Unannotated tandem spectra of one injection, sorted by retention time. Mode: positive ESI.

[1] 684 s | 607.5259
over 50%	607.5264
up to 10%	97.1066, 153.1302, 239.1019, 244.2610, 245.2706, 282.2710, 285.3368, 300.3289, 328.3592, 352.3876, 357.3885, 433.3744, 439.3394, 515.2556, 565.4315, 604.4705, 605.3979, 605.4476

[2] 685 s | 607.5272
over 50%	607.5241
up to 10%	135.1106, 213.0753, 267.2661, 300.3205, 306.2230, 309.3141, 310.3096, 323.3368, 327.3373, 352.4005, 356.4129, 370.4015, 454.4955, 522.5900, 565.4484, 605.4286, 605.5113

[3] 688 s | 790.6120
over 50%	722.6247
10 to 50%	420.2685, 723.6316, 724.6486
up to 10%	176.0335, 187.0335, 235.0992, 333.1367, 340.2822, 421.2726, 422.2771, 613.5684, 650.4905, 703.5104, 722.5275, 724.5721, 725.6302, 788.6270

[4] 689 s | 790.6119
over 50%	722.6243
10 to 50%	420.2733, 723.6303, 724.6368
up to 10%	111.0889, 124.0867, 164.0332, 176.0275, 180.0404, 187.0342, 188.0502, 189.1594, 235.0928, 247.2405, 319.2315, 403.2592, 421.2764, 604.5294, 722.4755, 724.5502, 725.6453, 788.6053

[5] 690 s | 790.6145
over 50%	722.6273
10 to 50%	420.2679, 723.6315, 724.6249
up to 10%	131.1598, 179.0685, 184.0887, 187.0365, 188.0403, 235.0952, 279.1196, 340.2863, 362.2661, 368.2213, 381.2669, 402.2569, 421.2850, 551.3128, 577.3549, 676.4924, 722.3163, 722.4656, 722.5032, 726.6070, 745.5922

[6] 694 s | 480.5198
over 50%	151.1449, 226.2129, 269.2244, 323.3244, 354.3723, 390.4019, 399.3645, 413.2789, 478.3271, 478.5243

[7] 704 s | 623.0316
over 50%	540.0054, 623.0340
10 to 50%	300.3242, 311.9436, 351.9664, 393.9670, 413.9764, 415.9698, 455.9848, 475.9861, 477.9796, 558.0129, 620.7066
up to 10%	122.9952, 191.9533, 227.9947, 248.9786, 250.9136, 267.9439, 287.9448, 289.9385, 290.9293, 291.9384, 301.3266, 331.9484, 333.9529, 353.0086, 354.9391, 371.9569, 373.9737, 393.9209, 414.9494, 456.9979, 541.0093, 620.4395, 620.6266

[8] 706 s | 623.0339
over 50%	540.0039, 623.0349
10 to 50%	289.9398, 290.9338, 300.3282, 352.9454, 353.9449, 393.9694, 413.9753, 455.9906, 475.9908, 477.9831, 478.9780, 541.0060, 558.0106, 620.7096
up to 10%	208.0105, 212.9159, 229.9315, 247.9293, 248.9813, 250.9887, 285.9559, 288.9321, 329.9570, 331.9486, 340.3834, 351.9521, 375.9524, 414.9650, 415.9735, 416.9482, 457.9831, 459.9958, 620.4297, 621.4442

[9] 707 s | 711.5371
over 50%	433.3063
10 to 50%	434.3106, 711.5319
up to 10%	149.1328, 191.1522, 226.9680, 227.0482, 295.1975, 311.1726, 331.1863, 337.2294, 416.3052, 495.2792, 663.4340, 693.5402, 708.5814

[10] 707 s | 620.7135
over 50%	540.0037
10 to 50%	125.9961, 300.3234, 393.9733, 415.9716, 455.9907, 475.9946, 477.9853, 541.0236, 558.0137
up to 10%	107.0880, 174.0875, 185.9491, 204.9760, 208.9774, 229.9860, 245.9330, 254.9371, 259.1324, 269.9315, 270.9377, 287.9468, 288.9910, 289.9459, 291.9399, 300.1486, 331.9553, 333.9653, 352.9389, 373.9810, 391.9606, 414.9475, 433.9874, 457.9863, 559.0099, 618.7053

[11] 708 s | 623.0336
over 50%	477.9909, 540.0074, 620.7086, 623.0373
10 to 50%	269.9354, 289.9435, 300.3280, 331.9607, 393.9644, 413.9760, 415.9734, 455.9794, 457.9789, 475.9893, 541.0145, 558.0215, 620.6391
up to 10%	111.9963, 183.9569, 191.9585, 204.9743, 247.9286, 274.9309, 291.9387, 311.9458, 351.0054, 353.9347, 373.9554, 394.9711, 395.9605, 416.9819, 477.8516, 494.0023, 602.0266, 620.3829, 621.3986

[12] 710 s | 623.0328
over 50%	540.0031, 623.0318
10 to 50%	300.3322, 301.3196, 331.9496, 351.9698, 373.9549, 393.9718, 415.9714, 455.9899, 477.9903, 541.0019, 558.0095, 559.0115, 620.7073
up to 10%	105.9827, 125.9910, 168.0080, 248.9786, 270.0035, 289.9467, 291.9152, 291.9441, 309.9500, 333.9332, 340.3614, 395.9685, 411.9854, 413.9726, 457.9817, 475.9903, 478.9866, 539.8267, 620.4282, 621.4359, 621.4933

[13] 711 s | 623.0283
over 50%	540.0048, 623.0306
10 to 50%	289.9423, 292.9216, 300.3355, 331.9506, 351.9592, 373.9657, 393.9758, 413.9692, 415.9739, 455.9896, 475.9889, 477.9888, 541.0129, 558.0229, 620.7048
up to 10%	125.9924, 185.0358, 212.9228, 222.9842, 267.9431, 287.9478, 290.9344, 291.9378, 301.3214, 311.9465, 334.9421, 352.9405, 371.9689, 411.9850, 457.9813, 479.0025, 559.0191, 620.5084, 621.4052

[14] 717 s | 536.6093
over 50%	300.3257, 536.6154
10 to 50%	282.2802, 534.6132
up to 10%	137.0969, 183.0622, 194.1999, 238.1127, 251.0906, 281.3157, 283.3188, 284.3344, 285.3345, 286.0068, 292.1643, 301.3257, 314.0186, 339.3947, 343.3452, 343.8365, 369.3187, 383.8065, 519.2944, 520.5452, 533.4738, 534.5792

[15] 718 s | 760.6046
over 50%	692.6176
10 to 50%	120.9694, 164.0105, 236.1479, 498.3633, 621.4900, 693.6234, 694.5999, 719.4485
up to 10%	123.1196, 137.0996, 177.1579, 246.2259, 364.2137, 440.2268, 480.3739, 599.5020, 622.4536, 693.4000, 720.5117, 722.0131

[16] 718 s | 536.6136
over 50%	300.3251, 536.6116
10 to 50%	282.2791, 301.3264, 534.6026
up to 10%	115.9630, 137.1338, 229.2444, 231.0510, 263.2716, 282.2172, 282.3235, 283.2787, 283.3055, 284.3329, 285.3358, 326.8194, 349.2625, 363.7784, 365.1655, 399.8180, 408.4542, 442.8377, 499.2707, 533.2897, 534.4748

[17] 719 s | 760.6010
over 50%	692.6118
10 to 50%	164.0077, 693.6208, 694.6175
up to 10%	95.0854, 121.1023, 163.0999, 165.1197, 189.1643, 203.0286, 235.1285, 245.2307, 300.0542, 362.2665, 440.2256, 480.3490, 498.3837, 502.2125, 531.4503, 599.4962, 621.4730, 622.4860, 696.6367, 714.6100, 719.4606, 742.6155, 757.4067, 758.5926

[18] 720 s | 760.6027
over 50%	164.0066, 692.6084, 693.6079
10 to 50%	599.5021, 621.4880, 694.6318
up to 10%	151.1492, 166.0501, 200.1088, 263.0450, 312.9991, 405.0029, 557.5076, 600.5120, 633.4308, 675.9376, 692.4489, 693.5211, 716.9978, 758.5892

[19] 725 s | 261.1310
over 50%	261.1335
10 to 50%	259.1215
up to 10%	173.0084, 199.0971, 201.1044, 235.0814

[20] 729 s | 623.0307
over 50%	540.0062, 623.0319
10 to 50%	331.9558, 393.9701, 413.9791, 415.9724, 455.9849, 475.9904, 477.9891, 541.0101, 558.0163, 620.7061
up to 10%	125.9917, 245.9409, 269.9380, 274.9312, 289.9432, 290.9326, 291.9410, 292.9258, 300.3199, 309.9544, 311.9484, 329.9590, 333.9495, 349.9658, 351.9597, 353.9564, 373.9622, 457.9865, 476.9936, 478.9888, 559.0135, 602.0240, 621.4330

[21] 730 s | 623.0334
over 50%	540.0071, 623.0322
10 to 50%	331.9538, 393.9713, 413.9745, 415.9723, 455.9907, 475.9924, 477.9902, 541.0085, 558.0173, 620.7084
up to 10%	247.9331, 287.9477, 289.9472, 291.9376, 311.9531, 351.9615, 352.9427, 353.9611, 371.9698, 373.9613, 395.9683, 457.9857, 539.9417, 559.0310, 620.6487, 621.4289

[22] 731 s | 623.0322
over 50%	540.0051, 623.0318
10 to 50%	351.9613, 393.9712, 413.9803, 415.9731, 455.9873, 475.9966, 477.9889, 558.0148, 620.7080
up to 10%	125.9929, 248.9765, 269.9391, 274.9320, 287.9497, 288.9333, 289.9433, 290.9239, 291.9360, 311.9497, 331.9560, 352.9424, 353.9520, 354.9417, 395.9707, 456.9912, 457.9813, 495.9961, 541.0074, 559.0282, 602.0273, 620.6375

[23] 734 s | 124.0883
over 50%	124.0880
10 to 50%	107.0635
up to 10%	106.0668, 122.0973

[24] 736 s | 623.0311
over 50%	540.0066, 623.0313
10 to 50%	331.9555, 393.9715, 413.9770, 415.9769, 455.9901, 475.9944, 477.9883, 541.0093, 558.0168
up to 10%	226.9545, 245.9371, 289.9467, 290.9250, 291.9416, 349.9678, 351.9622, 353.9542, 373.9594, 395.9644, 411.9816, 414.9742, 457.9847, 478.9896, 559.0229, 620.7069

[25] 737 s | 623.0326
over 50%	540.0064, 623.0319
10 to 50%	331.9554, 351.9598, 393.9709, 413.9748, 415.9714, 455.9861, 475.9921, 477.9882, 541.0068, 558.0146
up to 10%	125.9932, 216.9227, 226.9484, 245.9408, 247.9332, 269.9370, 287.9425, 289.9449, 290.9261, 291.9392, 309.9503, 311.9444, 329.9631, 333.9533, 349.9625, 353.9550, 354.9464, 391.9730, 411.9809, 416.9709, 457.9835, 476.9944, 559.0150, 620.7081

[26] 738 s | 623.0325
over 50%	540.0061, 623.0313
10 to 50%	331.9538, 393.9696, 413.9767, 415.9708, 455.9850, 475.9932, 477.9887, 541.0092, 558.0164
up to 10%	226.9504, 269.9374, 287.9489, 289.9446, 290.9258, 291.9413, 333.9482, 351.9602, 352.9435, 353.9538, 354.9404, 373.9617, 416.9656, 457.9814, 478.9858, 494.0034, 559.0092

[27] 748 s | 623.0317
over 50%	540.0057, 623.0318
10 to 50%	331.9533, 393.9711, 413.9756, 415.9726, 455.9871, 475.9934, 477.9885, 541.0087, 558.0165
up to 10%	269.9382, 287.9489, 289.9418, 290.9264, 291.9386, 329.9568, 333.9487, 349.9626, 351.9596, 353.9548, 373.9650, 395.9644, 457.9821, 559.0190

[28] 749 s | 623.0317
over 50%	540.0062, 623.0322
10 to 50%	331.9536, 393.9706, 413.9752, 415.9718, 455.9865, 475.9931, 477.9890, 541.0069, 558.0165
up to 10%	287.9499, 289.9424, 291.9378, 351.9598, 395.9645, 457.9815, 559.0216

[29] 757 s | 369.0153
over 50%	124.0888, 181.0094, 206.1402, 227.9926, 246.9007, 250.9386, 252.8925, 254.8692, 266.9167, 267.8888, 270.9753, 279.9833, 297.9923, 308.9842, 327.1782, 340.8839, 351.9588

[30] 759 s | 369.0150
over 50%	118.9841, 124.0874, 202.1085, 207.0149, 270.9700, 318.0007, 351.9584, 355.9458
10 to 50%	120.0610, 155.0040, 268.9458, 271.9112, 276.9938, 283.9452, 311.9387, 338.8615, 366.8866

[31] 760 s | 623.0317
over 50%	540.0061, 623.0326
10 to 50%	331.9537, 393.9705, 413.9767, 415.9728, 455.9872, 475.9936, 477.9901, 541.0089, 558.0170
up to 10%	269.9375, 287.9481, 289.9446, 333.9494, 351.9588, 353.9576, 373.9655, 395.9683, 457.9832, 478.9880, 559.0189

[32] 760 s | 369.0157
over 50%	124.0878, 173.0113, 186.1492, 195.0486, 202.1059, 228.9345, 231.0416, 243.9396, 247.9324, 250.9417, 268.8455, 286.8460, 290.8682, 309.0263, 309.3742, 317.1992, 353.9573, 359.2353

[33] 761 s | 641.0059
over 50%	602.0201
10 to 50%	582.0276, 603.0286, 622.0256
up to 10%	168.9463, 194.9412, 204.8982, 266.9058, 337.2003, 343.9196, 354.8097, 358.0072, 389.7628, 395.9561, 411.7210, 420.9773, 456.8083, 461.1744, 466.9089, 469.4091, 477.9977, 484.7489, 523.8241, 527.3327, 531.7169, 540.0117, 542.0222, 547.1750, 551.6418, 562.0036, 625.0194

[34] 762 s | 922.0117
over 50%	922.0117
10 to 50%	622.0200
up to 10%	214.9149, 218.8121, 236.9008, 299.1215, 299.1625, 301.1406, 302.1247, 470.1998, 492.5128, 602.0240, 668.6494, 705.9960, 711.9182, 748.9542, 774.4816, 790.0120

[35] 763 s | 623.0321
over 50%	540.0062, 623.0327
10 to 50%	331.9550, 393.9704, 413.9771, 415.9711, 455.9875, 475.9942, 477.9894, 541.0089, 558.0164
up to 10%	125.9934, 269.9365, 287.9488, 289.9432, 290.9290, 291.9407, 311.9467, 329.9584, 333.9506, 351.9593, 353.9554, 373.9638, 395.9662, 411.9815, 457.9830, 478.9880, 559.0203

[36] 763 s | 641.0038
over 50%	602.0228
10 to 50%	582.0081, 603.0280, 641.0049
up to 10%	121.8586, 230.8945, 337.1951, 345.1465, 347.0441, 370.8664, 454.8109, 457.9980, 464.9634, 477.9903, 496.7052, 511.8831, 517.9964, 530.1098, 538.0115, 540.0176, 544.0086, 601.9346, 604.0394, 622.0460, 637.9897

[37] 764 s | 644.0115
over 50%	602.0270, 644.0055
10 to 50%	310.9846, 415.9666, 455.9864, 518.0100, 581.9738, 582.0186, 603.0214, 637.9734, 639.9704
up to 10%	206.9631, 282.8888, 290.0147, 291.9379, 302.9399, 313.2215, 332.9977, 365.8212, 371.9677, 407.9277, 442.9336, 467.1588, 516.4850, 520.0320, 522.0024, 538.0228, 540.0029, 540.3538, 541.0193, 563.0297, 599.9595, 619.9893, 622.0374, 641.0275, 641.9990

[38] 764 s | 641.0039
over 50%	602.0223
10 to 50%	603.0247, 641.0106
up to 10%	163.1141, 201.9917, 250.9124, 319.0053, 333.0171, 355.2166, 362.8893, 371.8799, 373.9538, 390.0339, 391.9754, 455.9844, 468.1707, 507.6827, 515.0816, 517.7176, 518.0061, 540.0102, 580.7119, 582.0248, 583.0167, 603.1260, 622.0330, 623.0061

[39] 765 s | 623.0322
over 50%	540.0054, 623.0322
10 to 50%	331.9546, 393.9696, 413.9769, 415.9719, 455.9866, 475.9928, 477.9892, 541.0073, 558.0167
up to 10%	125.9928, 269.9364, 287.9481, 289.9439, 290.9279, 291.9393, 329.9588, 333.9482, 349.9636, 351.9583, 353.9557, 373.9634, 395.9673, 457.9833, 478.9884, 559.0169

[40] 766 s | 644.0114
over 50%	602.0237, 644.0139
10 to 50%	603.0168, 622.0297
up to 10%	203.9473, 234.9947, 249.8900, 268.9267, 269.9373, 310.9591, 320.9868, 373.7830, 373.9706, 417.9948, 440.8165, 455.9825, 471.1756, 487.7094, 499.9831, 518.0049, 519.9955, 521.9880, 534.7760, 540.0068, 540.9827, 560.9188, 562.0093, 562.6778, 581.9996, 582.0368, 583.0065, 584.0477, 604.0508, 617.9398, 619.9589, 637.9652

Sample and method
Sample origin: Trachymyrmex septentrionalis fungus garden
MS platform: maXis
Study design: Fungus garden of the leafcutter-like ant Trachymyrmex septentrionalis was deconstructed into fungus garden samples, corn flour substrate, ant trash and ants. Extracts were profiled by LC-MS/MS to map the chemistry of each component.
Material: ant trash material
Method: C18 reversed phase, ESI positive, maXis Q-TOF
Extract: dichloromethane:methanol 2:1
Title: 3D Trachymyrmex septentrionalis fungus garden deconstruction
